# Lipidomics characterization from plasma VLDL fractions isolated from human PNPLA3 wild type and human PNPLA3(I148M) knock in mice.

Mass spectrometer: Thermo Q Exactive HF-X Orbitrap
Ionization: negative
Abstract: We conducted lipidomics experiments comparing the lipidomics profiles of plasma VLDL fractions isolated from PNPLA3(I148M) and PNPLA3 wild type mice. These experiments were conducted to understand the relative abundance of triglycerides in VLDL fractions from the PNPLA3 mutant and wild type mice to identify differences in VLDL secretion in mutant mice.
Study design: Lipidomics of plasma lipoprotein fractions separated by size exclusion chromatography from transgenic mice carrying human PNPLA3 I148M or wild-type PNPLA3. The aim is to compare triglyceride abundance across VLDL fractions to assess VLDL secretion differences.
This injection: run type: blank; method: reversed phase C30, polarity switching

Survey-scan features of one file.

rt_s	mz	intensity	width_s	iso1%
1255	482.957	1.2e5	56	-
1255	623.599	9.8e4	17	-
1255	554.874	8.3e4	18	-
1255	651.630	7.6e4	5	-
1256	224.899	1.6e5	29	-
1256	362.876	9.8e4	14	-
1256	514.893	6.6e4	15	-
1256	550.945	6.6e4	5	-
1256	329.158	7.9e4	10	-
1256	852.964	6.8e4	6	-
1256	285.968	6.6e4	9	-
1257	727.650	6.7e4	7	-
1258	397.369	9.7e4	13	-
1258	236.106	8.9e4	7	-
1258	428.964	8.5e4	25	-
1258	203.020	8.2e4	12	-
1258	294.179	7.2e4	6	-
1259	386.130	9.7e4	19	-
1259	552.544	5.3e4	12	-
1260	484.955	7.5e4	10	-
1261	679.662	7.4e4	8	-
1261	250.964	7.3e4	10	-
1262	446.906	1.1e5	23	-
1262	344.091	6.6e4	7	-
1262	542.855	5.7e4	4	-
1263	314.109	8.7e4	10	-
1263	262.124	7.8e4	6	-
1263	229.108	7.0e4	15	-
1263	346.997	6.4e4	10	-
1263	297.153	5.9e4	6	-
1264	262.075	1.1e5	12	-
1264	384.083	6.3e4	18	-
1265	329.158	1.1e5	63	-
1266	621.620	1.1e5	28	-
1266	756.945	8.9e4	31	-
1266	231.049	8.9e4	32	-
1266	625.577	5.9e4	10	-
1266	457.388	5.9e4	12	-
1267	618.867	1.2e5	27	-
1267	455.411	9.0e4	10	-
1267	266.910	9.0e4	6	-
1267	385.135	7.3e4	7	-
1268	250.981	1.1e5	13	-
1268	208.049	1.1e5	15	-
1268	372.127	7.7e4	16	-
1268	467.948	7.6e4	4	-
1269	428.102	8.9e4	18	-
1269	286.116	8.1e4	7	-
1269	594.591	5.9e4	6	-
1270	249.023	1.2e5	25	-
1270	300.976	9.8e4	14	-
1270	426.952	8.0e4	5	-
1270	248.828	1.1e5	22	-
1270	510.882	8.1e4	35	-
1270	257.125	6.4e4	7	-
1270	696.658	5.7e4	5	-
1271	249.010	1.4e5	11	-
1271	538.926	8.3e4	5	-
1273	540.858	1.1e5	31	-
1273	367.907	9.3e4	25	-
1274	593.588	1.4e5	59	-
1274	521.914	1.0e5	18	-
1274	371.169	8.6e4	11	-
1274	539.505	8.4e4	12	-
1275	608.846	9.4e4	56	-
1275	262.990	9.2e4	25	-
1275	485.162	6.9e4	11	-
1276	224.903	1.3e5	11	-
1276	264.934	1.1e5	27	-
1276	212.988	5.1e4	7	-
1277	236.106	9.4e4	32	-
1277	567.537	7.7e4	21	-
1278	249.118	9.5e4	51	-
1278	597.546	8.7e4	10	-
1278	266.910	6.7e4	9	-
1278	401.925	5.4e4	7	-
1279	635.636	8.8e4	25	-
1279	522.912	5.6e4	11	-
1280	253.089	1.2e5	30	-
1280	656.822	7.3e4	5	-
1280	300.132	6.0e4	12	-
1280	204.970	5.4e4	8	-
1281	623.599	1.0e5	40	-
1281	301.527	7.6e4	38	-
1281	471.404	5.9e4	20	-
1282	250.981	1.3e5	17	-
1282	317.965	9.9e4	20	-
1282	358.086	9.4e4	118	-
1282	538.926	8.4e4	9	-
1283	798.606	1.1e5	45	-
1283	663.667	5.7e4	6	-
1284	793.629	1.1e5	29	-
1284	250.159	9.0e4	25	-
1284	737.581	8.0e4	30	-
1284	421.942	6.3e4	7	-
1284	323.037	5.9e4	8	-
1284	595.568	7.8e4	15	-
1284	298.116	7.4e4	9	-
1284	403.159	6.7e4	10	-
1284	535.935	6.4e4	6	-
1284	399.150	5.3e4	8	-
1285	294.179	1.0e5	27	-
1285	372.127	9.4e4	5	-
1285	208.073	6.8e4	9	-
1285	567.536	6.5e4	11	-
1286	219.098	1.0e5	43	-
1286	250.964	8.2e4	10	-
1286	471.404	8.1e4	13	-
1287	208.049	6.5e4	17	-
1287	385.134	6.2e4	5	-
1287	228.980	6.1e4	11	-
1288	498.785	1.1e5	4	-
1288	622.861	1.0e5	15	-
1289	224.902	1.5e5	7	-
1289	273.120	1.1e5	79	-
1289	651.630	9.1e4	22	-
1289	920.952	7.7e4	6	-
1289	267.010	6.4e4	8	-
1289	334.998	5.4e4	5	-
1290	262.075	1.5e5	11	-
1290	736.585	1.1e5	75	-
1290	536.929	8.3e4	27	-
1290	539.505	7.3e4	10	-
1290	212.988	6.4e4	11	-
1290	339.200	5.5e4	6	-
1291	248.828	1.0e5	18	-
1291	421.942	6.5e4	8	-
1291	371.168	7.5e4	14	-
1292	325.034	7.1e4	8	-
1293	719.587	1.0e5	96	-
1293	511.473	7.3e4	16	-
1294	285.967	8.9e4	12	-
1294	266.910	8.3e4	5	-
1295	551.541	9.2e4	12	-
1295	304.126	8.6e4	10	-
1295	521.914	8.5e4	30	-
1295	514.921	8.1e4	18	-
1296	224.899	1.6e5	31	-
1296	574.884	1.0e5	30	-
1297	552.942	8.0e4	11	-
1297	594.591	6.2e4	11	-
1297	656.822	6.1e4	9	-
1297	221.154	5.0e4	12	-
1298	314.109	8.0e4	22	-
1298	301.076	6.3e4	4	-
1299	262.989	8.6e4	10	-
1299	216.118	1.3e5	39	-
1299	656.886	1.3e5	70	-
1299	457.389	1.0e5	25	-
1299	618.867	9.9e4	21	-
1299	1029.872	8.9e4	13	-
1299	500.907	8.8e4	38	-
1299	249.214	8.4e4	11	-
1299	467.948	8.0e4	12	-
1299	245.989	7.0e4	12	-
1299	622.623	6.5e4	9	-
1300	367.907	9.4e4	15	-
1300	456.898	7.1e4	11	-
1300	679.661	6.5e4	6	-
1301	397.369	1.3e5	30	-
1301	212.911	9.5e4	25	-
1301	315.142	8.1e4	6	-
1301	556.872	7.3e4	11	-
1301	266.910	7.1e4	12	-
1302	607.604	1.1e5	62	-
1302	594.964	9.6e4	21	-
1302	604.851	7.4e4	13	-
1302	344.091	7.3e4	30	-
1303	793.629	8.9e4	4	-
1303	371.169	8.3e4	10	-
1303	568.892	6.1e4	10	-
1304	231.048	1.1e5	13	-
1304	386.130	9.5e4	11	-
1304	372.127	8.9e4	23	-
1304	544.967	8.4e4	14	-
1305	442.895	1.1e5	55	-
1305	253.089	1.0e5	6	-
1305	852.963	9.8e4	28	-
1305	756.945	9.4e4	20	-
1305	737.582	8.5e4	12	-
1306	292.090	1.1e5	59	-
1306	294.179	9.8e4	8	-
1306	294.098	8.8e4	4	-
1306	623.599	7.8e4	10	-
1306	507.876	6.0e4	4	-
1306	625.577	5.6e4	8	-
1306	522.911	4.9e4	4	-
1306	230.041	1.0e5	118	-
1306	763.604	8.5e4	8	-
1307	375.164	8.6e4	25	-
1307	510.882	7.6e4	4	-
1308	278.111	1.3e5	152	-
1308	219.098	8.4e4	11	-
1308	267.011	7.7e4	10	-
1308	286.116	6.9e4	18	-
1309	249.023	9.9e4	36	-
1309	384.083	8.5e4	28	-
1309	458.895	6.5e4	6	-
1310	348.870	1.6e5	11	-
1310	604.851	1.1e5	10	-
1310	663.667	9.5e4	30	-
1310	244.107	9.3e4	46	-
1310	304.126	9.0e4	6	-
1310	506.871	8.4e4	11	-
1310	228.981	8.1e4	8	-
1310	397.369	8.0e4	6	-
1310	208.072	7.1e4	5	-
1311	269.140	8.5e4	20	-
1311	301.526	8.1e4	19	-
1311	203.020	5.4e4	6	-
1312	249.214	9.9e4	7	-
1312	696.658	8.9e4	8	-
1312	840.946	8.5e4	9	-
1312	362.876	6.6e4	20	-
1313	751.717	1.2e5	11	-
1313	264.095	7.2e4	10	-
1313	249.010	1.5e5	11	-
1313	294.952	7.8e4	6	-
1313	608.846	7.5e4	13	-
1314	511.474	1.0e5	35	-
1314	361.148	7.9e4	12	-
1314	342.054	7.1e4	7	-
1315	371.169	9.5e4	9	-
1315	367.907	8.3e4	5	-
1315	334.027	8.2e4	6	-
1315	793.630	7.8e4	6	-
1316	421.942	7.5e4	7	-
1317	625.577	9.0e4	13	-
1317	679.662	8.5e4	21	-
1317	386.130	8.0e4	22	-
1317	385.134	6.2e4	8	-
1318	467.948	8.9e4	27	-
1318	333.938	8.7e4	6	-
1318	618.867	8.6e4	18	-
1318	315.142	8.3e4	8	-
1319	743.596	1.0e5	40	-
1319	713.621	8.8e4	10	-
1320	586.838	9.6e4	7	-
1320	468.451	8.5e4	10	-
1320	202.918	1.3e5	37	-
1320	221.154	8.1e4	6	-
1320	285.967	7.3e4	10	-
1320	525.471	7.0e4	8	-
1321	597.546	1.2e5	39	-
1321	539.506	8.6e4	9	-
1321	399.150	7.0e4	11	-
1321	341.159	6.0e4	7	-
1323	212.988	7.3e4	20	-
1323	622.861	6.9e4	8	-
1324	385.939	1.2e5	25	-
1324	793.629	1.1e5	22	-
1324	249.214	1.0e5	16	-
1324	439.889	9.3e4	4	-
1325	621.620	1.4e5	42	-
1325	248.829	1.0e5	35	-
1325	247.094	9.1e4	8	-
1325	553.503	6.9e4	10	-
1325	231.049	5.8e4	10	-
1326	724.690	8.5e4	6	-
1326	265.148	7.3e4	6	-
1327	262.989	9.7e4	15	-
1327	315.143	7.3e4	6	-
1327	492.856	7.2e4	18	-
1327	852.964	1.2e5	18	-
1327	486.423	9.9e4	5	-
1328	484.955	1.1e5	44	-
1328	385.135	9.9e4	6	-
1328	458.895	9.7e4	53	-
1328	544.967	6.3e4	7	-
1329	472.936	1.1e5	32	-
1329	651.630	1.0e5	15	-
1329	367.907	9.6e4	20	-
1329	719.587	9.4e4	31	-
1329	317.965	7.8e4	18	-
1329	286.116	7.1e4	10	-
1330	595.568	7.4e4	10	-
1331	344.091	1.2e5	41	-
1331	248.830	1.2e5	29	-
1331	482.957	1.2e5	19	-
1331	372.127	9.5e4	11	-
1331	586.903	8.6e4	40	-
1331	371.902	7.4e4	4	-
1331	371.168	6.0e4	9	-
1333	250.159	1.2e5	31	-
1333	663.667	9.3e4	8	-
1333	264.095	7.9e4	13	-
1334	428.101	1.1e5	61	-
1334	314.109	9.9e4	19	-
1334	301.526	9.7e4	8	-
1334	213.099	8.9e4	16	-
1334	323.036	8.2e4	11	-
1334	456.898	8.0e4	17	-
1334	421.942	7.7e4	11	-
1334	365.135	7.6e4	14	-
1334	588.835	7.5e4	18	-
1334	521.914	1.1e5	46	-
1334	399.960	1.0e5	72	-
1335	300.976	1.2e5	11	-
1335	294.953	8.7e4	18	-
1335	578.869	8.1e4	12	-
1335	399.150	6.4e4	10	-
1336	724.689	9.1e4	6	-
1337	414.124	1.3e5	48	-
1337	635.636	1.3e5	43	-
1338	294.179	9.4e4	26	-
1338	246.121	7.4e4	16	-
1339	230.041	9.2e4	25	-
1339	225.897	7.6e4	12	-
1339	276.104	7.3e4	24	-
1340	294.098	6.2e4	6	-
1341	243.060	1.2e5	196	-
1341	227.982	5.0e4	6	-
1341	236.930	1.3e5	140	-
1341	737.582	1.1e5	20	-
1341	371.901	1.0e5	7	-
1341	525.471	7.8e4	7	-
1341	401.925	6.5e4	17	-
1342	779.749	1.1e5	10	-
1342	219.098	1.0e5	23	-
1342	439.889	9.0e4	7	-
1342	492.856	7.6e4	18	-
1343	325.034	6.7e4	5	-
1344	249.214	9.4e4	13	-
1345	762.602	1.4e5	69	-
1345	241.095	1.1e5	92	-
1345	454.435	6.7e4	6	-
1346	668.627	1.5e5	26	-
1346	514.454	8.8e4	13	-
1346	314.109	7.8e4	13	-
1346	315.142	7.2e4	8	-
1347	397.369	1.3e5	24	-
1347	852.964	1.1e5	6	-
1347	679.662	9.9e4	11	-
1347	854.961	8.3e4	10	-
1348	529.472	9.5e4	12	-
1348	208.073	7.6e4	11	-
1348	444.973	6.9e4	8	-
1348	262.124	6.5e4	10	-
1348	724.690	1.1e5	54	-
1348	691.698	7.4e4	12	-
1348	756.946	6.4e4	3	-
1349	536.864	1.2e5	53	-
1349	500.906	1.2e5	80	-
1349	551.541	1.2e5	100	-
1349	471.404	1.1e5	35	-
1349	677.682	9.2e4	15	-
1350	313.047	1.3e5	97	-
1350	248.730	1.3e5	52	-
1350	625.577	9.7e4	32	-
1350	257.125	9.0e4	27	-
1351	292.090	1.1e5	42	-
1351	375.164	6.8e4	7	-
1352	273.120	1.2e5	12	-
1352	593.588	1.1e5	14	-
1352	525.471	7.6e4	7	-
1352	539.505	7.1e4	14	-
1352	229.937	7.1e4	21	-
1353	218.078	1.5e5	125	-
1353	262.989	1.1e5	27	-
1353	213.099	1.0e5	19	-
1353	253.089	8.9e4	11	-
1353	710.651	8.8e4	24	-
1353	807.780	8.0e4	9	-
1353	237.087	7.0e4	4	-
1354	663.667	1.1e5	22	-
1354	257.939	1.1e5	75	-
1354	384.083	9.8e4	29	-
1354	248.827	9.7e4	17	-
1354	247.094	9.6e4	26	-
1355	231.048	1.1e5	28	-
1355	225.897	9.4e4	8	-
1355	244.107	9.2e4	43	-
1355	584.906	8.3e4	42	-
1355	535.935	7.6e4	8	-
1356	329.158	1.0e5	26	-
1356	439.889	9.5e4	15	-
1356	285.967	7.6e4	11	-
1357	736.586	1.1e5	34	-
1357	840.945	8.1e4	19	-
1358	358.086	9.8e4	36	-
1358	301.526	8.5e4	38	-
1358	618.867	6.9e4	18	-
1359	702.588	1.2e5	37	-
1359	325.034	7.2e4	16	-
1360	429.135	8.2e4	7	-
1360	400.910	6.6e4	6	-
1360	228.980	6.3e4	11	-
1362	200.919	1.0e5	29	-
1362	372.127	9.8e4	9	-
1362	367.907	8.8e4	8	-
1362	779.749	8.6e4	12	-
1362	361.148	7.9e4	14	-
1362	440.419	7.4e4	12	-
1363	249.117	1.1e5	80	-
1363	677.683	9.7e4	13	-
1363	578.869	9.5e4	19	-
1363	286.116	7.1e4	10	-
1364	294.179	1.3e5	16	-
1364	250.964	1.2e5	73	-
1364	249.023	1.2e5	20	-
